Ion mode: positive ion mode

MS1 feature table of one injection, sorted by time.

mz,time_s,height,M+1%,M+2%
113.020,693,1.8e1,-,-
529.221,693,7.3e1,-,-
452.211,694,7.7e1,-,-
1056.543,694,4.5e1,-,-
574.214,694,1.9e1,-,-
581.245,694,1.4e1,-,-
184.980,695,2.7e1,-,-
546.317,695,6.8e1,-,-
141.966,695,3.5e1,-,-
601.222,695,2.3e1,-,-
469.199,695,2.2e1,-,-
545.225,695,1.7e1,-,-
544.743,695,1.7e1,-,-
158.962,696,5.5e1,-,-
568.190,696,5.0e1,-,-
497.277,696,5.8e1,-,-
571.203,696,3.0e1,-,-
501.256,696,2.3e1,-,-
101.079,696,1.4e1,-,-
516.289,696,1.3e1,-,-
560.342,697,7.1e1,39,-
1051.516,697,6.3e1,78,45
1052.542,697,5.0e1,45,-
569.198,697,4.9e1,-,-
571.193,697,3.2e1,-,-
547.322,697,2.2e1,-,-
130.968,697,1.5e1,-,-
546.325,697,5.9e1,-,-
543.237,697,4.9e1,-,-
309.188,697,3.1e1,-,-
515.286,698,3.4e1,-,-
544.236,698,3.0e1,-,-
539.254,698,4.2e1,-,-
113.968,698,3.8e1,-,-
141.958,698,2.8e1,-,-
112.518,699,1.7e1,-,-
407.156,699,1.6e1,-,-
651.161,699,2.2e1,-,-
619.236,701,5.9e1,27,-
143.962,701,2.6e1,-,-
